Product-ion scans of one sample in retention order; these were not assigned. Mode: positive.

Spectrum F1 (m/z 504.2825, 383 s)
381.1877|100
421.2166|74
192.1007|72
155.0684|70
467.2729|56
215.0876|55
502.3642|55
485.3447|50
164.0782|48
429.9614|45
441.4918|45
491.4612|45
307.1197|44
457.2164|44
336.9722|43
359.2050|42
259.1205|41
128.0404|40
144.0481|40
156.0778|40
339.4020|39
287.1438|38
158.9648|38
277.9147|38
434.2840|38
454.2683|37
376.2596|36
444.2388|35
470.2773|35
142.0583|34
249.0995|34
220.9314|32
495.3198|32
502.6674|32
98.0333|32
445.2250|32

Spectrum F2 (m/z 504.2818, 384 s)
243.1232|100
434.9018|76
449.1803|75
336.2693|74
283.1705|72
146.0996|70
158.9647|66
501.2778|65
218.9952|63
415.1745|63
467.2906|61
149.0682|59
318.9875|59
458.2209|59
486.3655|59
373.2047|58
456.2041|58
232.0952|57
187.0736|55
444.2343|55
164.1062|54
171.0670|54
210.1145|54
260.1229|54
274.1061|54
353.1499|54
417.0051|54
440.1629|54
468.2879|54
344.1732|53
382.1881|53
470.2813|51
477.5372|51
488.3645|51
127.0537|50
359.2066|50

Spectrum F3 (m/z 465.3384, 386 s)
463.2996|100
462.2551|29
186.0870|5
461.3742|4
377.9713|3
303.1570|3
188.0629|3
432.0640|3
57.9607|3
391.2115|3
367.9340|3
243.1246|3
305.2220|3
366.4164|3
57.9864|3
337.1576|3
437.2331|3
330.9357|2
421.0051|2
436.2309|2
463.2124|2
307.8698|2
338.1786|2

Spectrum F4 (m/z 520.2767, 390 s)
507.4975|100
498.4897|96
313.1332|77
326.9049|70
480.9879|69
316.2324|68
173.1339|61
405.1686|61
500.1858|61
488.1673|57
489.4915|57
496.8270|57
136.9143|55
254.9024|55
337.9265|55
428.0245|55
455.3253|55
480.4862|55
424.8946|52
472.8919|52
302.0635|49
350.8953|49
468.2603|49
165.0560|48
449.1724|48
518.2932|48
259.1197|47
393.7744|47
517.3618|39
518.3476|35

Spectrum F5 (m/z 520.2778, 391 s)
517.3781|100
518.3735|67
193.1231|66
490.8306|59
248.0736|54
459.9991|54
220.9432|52
383.1616|52
325.1550|51
441.2926|51
480.4859|51
489.9845|51
498.4911|51
508.3404|49
340.8773|46
489.2272|46
315.2634|45
148.0012|44
278.1998|44
318.8598|43
348.9335|43
437.1542|41

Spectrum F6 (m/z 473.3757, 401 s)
278.0511|100
412.1682|92
451.2331|85
182.7930|80
380.7081|78
371.2398|77
471.3185|75
210.1149|73
391.0705|73
336.2242|72
449.1853|72
314.2083|70
323.0239|70
423.1725|63
470.7829|63
150.1979|60
350.2957|60
362.2282|52

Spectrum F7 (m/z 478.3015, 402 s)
442.2949|100
353.1805|66
476.2303|62
264.9565|42
475.3923|40
443.2939|36
461.8666|32
286.2870|31
456.1241|30
420.1896|29
242.9233|28
325.1015|28
407.2142|27
405.1448|26
411.6997|26
424.2006|26
137.0914|26
419.1461|26
441.3083|26
174.0332|25
283.0070|25
362.8907|25
429.1948|25
165.0945|24
449.1853|24
366.2946|22

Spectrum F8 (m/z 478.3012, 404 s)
442.2912|100
443.2952|26
164.1070|20
450.2654|7
165.0905|7
147.0790|7
205.1544|7
123.0866|6
431.7543|6
189.1590|6
148.0909|6
109.0631|6
119.0882|5
434.4544|5
183.1187|5
242.1175|5
198.1133|5
256.2640|5
284.8712|5
334.2094|4
433.1944|4
436.1524|4
336.1511|4
422.0556|4
438.1620|4
467.4017|4
137.0937|4
426.7247|4
430.8782|4
436.2937|4
476.2203|4
128.0608|4
137.0214|4
166.0982|4
349.9232|4
384.9557|4

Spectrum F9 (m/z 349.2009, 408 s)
302.8905|100
275.7000|98
315.1505|98
291.2778|95
282.9035|84
314.7267|82

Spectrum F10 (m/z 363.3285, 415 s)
157.1004|100
159.1157|66
121.1029|22
361.2458|22
253.1973|20
158.1056|17
122.0134|16
285.1231|15
193.1980|15
171.1154|14
160.1190|14
191.1814|14
311.0241|14
184.1136|13
141.0666|13
327.1354|13
143.0826|13
158.9675|13
227.9489|13
196.1158|13
184.9462|12
183.1216|12
155.0834|11
192.9160|11
263.1217|11
307.1584|11
214.9565|11
95.0868|11
173.1392|11
149.1267|10
251.1801|10
157.8180|10
224.1553|10
320.2438|10
361.2381|10
211.1445|10

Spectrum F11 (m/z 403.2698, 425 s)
371.0111|100
318.8293|98
367.2339|96
125.1305|94
356.9463|87
145.0416|83
110.0111|79
257.0493|79
208.8801|77
321.8780|74
362.8920|74
401.2562|74
401.3059|70

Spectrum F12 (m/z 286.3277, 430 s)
284.3304|100
284.2905|80
220.9370|66
209.0989|42
270.3157|42
181.0253|41
268.3013|41
284.0403|39
149.1031|38
203.7613|35
236.1003|34
182.1085|31
111.1160|30
215.0130|30
193.9963|30
259.0730|30
225.0003|29
284.1375|29
144.0346|28

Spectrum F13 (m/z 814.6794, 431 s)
184.0729|100
536.3651|7
744.8350|7
363.3095|7
174.0314|6
185.0783|6
209.1133|6
166.0631|5
177.1322|5
523.9442|5
195.0037|5
584.1755|5
192.0142|5
727.3433|5
453.1605|5
609.8408|5
268.9534|5
288.9171|5
340.8977|5
811.5881|5
511.5067|5
539.2400|5
328.9173|4
372.1623|4
125.0007|4
158.9632|4
422.8307|4
426.2214|4
467.7978|4
587.5085|4
667.4557|4
399.2008|4
812.5599|4
811.5358|3

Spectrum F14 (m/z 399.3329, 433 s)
397.2510|100
299.1669|95
311.3170|95
397.3241|93
163.0815|79
273.0974|77
354.9156|75
173.1190|71
289.1065|71
296.2931|70
193.0827|68
397.2827|68
213.1206|64
257.0335|64
301.1458|62
286.3117|50

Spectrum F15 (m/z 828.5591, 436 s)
226.9523|100
492.8810|59
690.8338|53
202.9100|49
228.9666|48
290.1791|48
766.8981|48
548.1810|47
710.4662|47
669.2664|46
767.5076|45
768.4990|44
628.7867|43
687.8593|43
236.9204|42
560.8324|42
586.3176|41
171.0780|40
467.2513|39
825.9307|39
220.9297|38
800.8135|38
810.4702|38
325.1209|37
739.0299|37
424.8997|36
675.1220|36
825.9954|34
704.3751|29
681.4586|28
710.4879|28
766.5236|28

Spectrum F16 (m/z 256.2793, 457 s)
231.0640|100
253.8849|90
82.9291|85
195.1457|85
218.0671|78
195.9078|75
186.9251|73
198.0359|73
158.1589|72
196.0973|72
145.1209|68
89.9033|67
214.9138|67
156.8927|63
195.0676|58
213.9237|53

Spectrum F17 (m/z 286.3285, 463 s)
284.2917|100
220.9334|44
146.1173|38
158.1187|36
80.0710|28
231.1244|24
268.3024|24
275.8764|23
269.3091|22
135.0516|22
174.8960|21

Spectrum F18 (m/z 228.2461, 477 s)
210.2193|100
204.9672|86
179.9263|71
145.9324|65
158.9648|61
149.0957|57
186.9467|56
178.9082|54
188.9299|54
105.9338|51
152.1115|51
224.9434|51
203.0118|44

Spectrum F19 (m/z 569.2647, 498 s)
443.4329|100
226.9495|59
504.2602|51
377.7498|46
398.9071|39
158.9659|38
435.7937|38
566.5403|29
227.9503|28
418.8838|28
177.1139|28
527.9882|28
184.8851|26
362.9259|19

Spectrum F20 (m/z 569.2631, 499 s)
226.9557|100
362.9312|85
378.1912|69
168.9401|68
379.2833|65
396.1026|65
275.2232|64
250.9391|63
424.9005|62
264.1265|60
311.9359|60
374.9630|60
458.9066|59
534.3818|58
547.0367|56
566.2803|55
216.9289|54
507.8555|53
294.9377|51
426.7977|51
172.0920|46
294.8706|46
539.5046|46

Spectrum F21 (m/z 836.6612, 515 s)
146.9812|100
653.5474|64
226.9501|62
632.5737|41
631.5554|27
777.5360|26
655.5631|25
216.9208|23
733.7313|23
730.3878|22
675.3843|22
139.1085|21
288.9206|21
149.1307|20
356.9035|20
91.0603|20
147.9855|19
829.8057|19
279.2725|18
321.8622|18
832.5767|18
447.0204|17
481.2582|17
519.3793|17
459.2895|17
654.5657|17
679.7819|17
153.1647|16
822.6160|16
191.8774|16
220.9397|16
482.2680|16
833.5109|15
497.3109|14
537.2638|14
566.8896|14

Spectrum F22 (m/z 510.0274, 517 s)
226.9498|100
306.8938|57
304.9028|55
508.3241|50
507.1385|45
288.9188|44
506.7632|42
507.2933|41
507.8345|40
442.8834|38
436.3188|38
343.8375|36
411.6713|36
103.0744|36
336.1909|35
507.3262|35
507.7933|34
155.1015|33
427.2840|33
508.2578|33
451.9520|32
449.8013|31
457.9620|31
324.8929|31
470.9990|31
439.1551|30
508.3566|30
189.0569|30
203.0414|30
396.7336|30
430.9189|30
484.2583|30
298.6730|29
367.2628|29
426.8046|29
181.9483|28

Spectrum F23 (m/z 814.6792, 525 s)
184.0730|100
185.0771|8
811.5397|4
226.9494|3
536.3737|3
186.0755|3
164.1993|3
474.9355|3
195.0002|2
92.0176|2

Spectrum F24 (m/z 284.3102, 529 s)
158.9733|100
158.1489|74
216.9227|70
215.0277|69
172.1622|67
102.0884|66
282.2690|60
251.2791|54
129.0519|53
276.0222|53
243.1386|50

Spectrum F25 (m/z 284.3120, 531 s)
240.7334|100
149.0666|84
111.0824|77
114.0868|77
239.0137|77
247.1636|74
46.9018|70
224.8748|70
116.1052|67
194.1957|66
256.2555|66
172.1698|57
282.2687|57

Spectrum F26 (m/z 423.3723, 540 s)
353.2327|100
79.8821|34
136.9307|33
226.9527|33
421.2005|33
293.1695|31
323.2029|31
288.9197|31
321.2205|28
335.2264|27
420.2748|22

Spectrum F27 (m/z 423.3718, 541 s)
353.2346|100
288.9208|81
177.1128|57
335.2289|49
163.0198|48
220.9375|42
246.8562|34
322.1590|33
421.2631|33
295.1898|32
169.0554|30
198.9742|29
163.0655|26
309.2790|26
97.0645|25
230.1232|25
316.0840|25
358.9856|25
375.1531|25
263.1328|24
333.9695|24
357.1556|23
385.2253|23
377.3240|23
371.2429|20

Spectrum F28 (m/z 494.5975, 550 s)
226.9480|100
288.9211|89
378.2970|71
332.8540|70
264.9338|65
220.9318|59
492.3666|59
91.0082|55
64.8984|53
209.0289|51
454.7780|51
319.2477|50
410.1186|50
482.2679|50
428.1690|48
133.0835|45
287.9189|44

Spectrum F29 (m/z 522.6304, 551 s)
519.5012|100
205.9077|94
226.9483|92
519.3561|90
520.5813|87
225.8777|85
383.8479|81
451.9901|81
519.2971|77
290.9183|75
252.8766|69
252.8987|69
326.8980|69
322.8630|67
327.2363|67
438.1664|67
320.8705|65
388.8625|62

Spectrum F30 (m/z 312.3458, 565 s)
310.1953|100
99.9820|96
310.3070|94
286.9176|82
118.9667|80
240.7423|78
258.2371|78
135.1115|72
158.9658|60

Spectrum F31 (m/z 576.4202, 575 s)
430.9092|100
133.0886|68
322.2854|68
565.3890|61
233.1133|59
573.4064|59
306.8976|58
133.9831|57
444.8682|57
573.9008|57
574.3962|57
215.1268|54
395.3376|54
507.1370|53
533.3335|53
216.0413|52
308.9445|52
440.1531|51
540.8537|51
574.4941|51
321.8747|49
422.2784|48
530.8856|48
89.0581|47
543.3834|47
249.1480|44
565.8907|44
573.4718|43
158.9675|40
362.9325|32

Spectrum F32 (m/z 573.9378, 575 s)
571.4026|100
463.9322|44
177.1162|43
292.9663|43
368.9866|41
479.2680|40
345.1839|38
341.2394|36
503.0802|36
327.2053|35
570.3110|35
571.1906|35
238.9062|33
540.3077|32
319.2170|31
572.4131|28

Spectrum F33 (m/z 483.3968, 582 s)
254.2805|100
230.2050|61
326.9702|59
362.9252|51
436.2070|51
371.1596|50
341.2336|48
436.8098|46
158.9651|44
344.2480|44
481.8095|44
480.2209|43
481.2689|43
481.1414|42
184.8815|41
301.2207|41
449.0592|41
481.3772|41
333.2646|40
329.2320|39
476.3217|38
258.2815|36

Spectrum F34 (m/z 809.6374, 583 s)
184.0738|100
226.9457|8
631.5605|7
130.9185|6
185.0682|6
653.5443|6
444.4831|5
184.0410|5
148.9908|5
752.5256|5
125.0008|5
518.3593|4
183.9735|4
537.8803|4
146.9817|4
301.2034|4
383.0066|4
195.0045|4
195.1030|4
538.3419|4
605.5415|4
530.2925|4
178.0172|3
286.2098|3
341.0948|3
540.3198|3
597.4598|3
523.6006|3
658.8342|3
806.7455|3
617.5525|3
632.5643|3

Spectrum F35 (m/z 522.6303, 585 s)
270.3147|100
223.1228|86
123.1171|83
489.8220|81
420.2793|73
445.6833|73
268.9684|70
184.8894|68
385.1901|65
520.5803|62
320.8551|44

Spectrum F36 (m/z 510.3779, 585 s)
508.5821|100
177.1166|23
499.3586|20
208.1322|20
492.5471|18
185.1276|16
242.9264|16
288.9157|16
374.2094|16
334.2021|16
282.2843|15
507.8699|15
128.9563|15
439.1481|14
460.2258|14
499.8568|14
163.0350|13
361.2512|13
422.9269|12
480.4777|12
493.5637|12
507.3251|10

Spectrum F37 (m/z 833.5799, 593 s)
146.9819|100
653.5429|46
226.9505|33
654.5457|31
631.5649|29
481.2777|23
830.5979|22
778.5458|18
777.5270|17
220.9399|17
519.0372|17
371.1621|16
828.7924|15
187.0108|15
261.2548|15
262.2677|15
702.8703|15
109.1003|14
269.8562|14
279.2680|14
632.5679|14
696.9598|14
594.7952|14
831.1083|14
482.2682|14
518.3665|13
524.8061|13
652.5340|13
768.7894|13
428.9504|12
655.5566|12
198.9680|12
551.2609|12
634.8726|12
830.4889|12
770.8736|12

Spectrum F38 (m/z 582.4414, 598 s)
446.8771|100
158.9632|81
226.9487|76
578.8491|68
374.8858|66
580.0993|66
385.1769|62
551.3257|62
518.3659|58
242.9348|56
350.8942|54
507.7650|54
323.7419|49
517.1479|49
580.4205|49
325.3013|48
444.2083|48
447.9008|47
579.9172|47
580.6122|47
388.8724|46
294.9495|44
362.9235|44
579.6584|44

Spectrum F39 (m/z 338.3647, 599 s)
321.3141|100
303.3053|71
170.1524|33
322.3206|24
304.3052|24
111.1135|21
269.1537|21
135.1136|20
202.8660|19
283.2204|19
142.1238|19
254.2497|19
101.0848|18
125.0964|18
111.0816|18
296.2988|18
167.1380|17
109.1033|17
164.1503|17
237.2271|17
125.1320|16
295.1309|16
232.8079|15
297.6935|15
336.2487|15
296.9455|15
114.0946|15
157.0510|15
183.1694|15
224.1994|15
301.0745|15
226.2180|14
336.2232|14
97.1054|14
98.0529|14
139.1156|14

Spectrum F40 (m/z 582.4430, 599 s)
579.9225|100
580.4162|74
371.1774|73
312.2950|70
198.9652|68
249.1148|62
430.9102|58
515.7646|58
378.8980|57
579.3859|57
579.6398|57
175.9490|56
158.9595|55
263.9784|53
283.2238|52
370.8133|52
514.7980|52
467.8244|51
453.2291|49
336.9168|48
359.9126|48
329.2542|47
442.8593|47
446.8885|47
320.8664|45
226.9550|44
379.9148|44

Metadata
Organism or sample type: Cyanobacteria
Acquired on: maXis
Preparation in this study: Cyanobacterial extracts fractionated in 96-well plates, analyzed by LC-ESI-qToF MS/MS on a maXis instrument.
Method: LC-ESI-qToF MS/MS, maXis
Dataset: Cyanobacteria
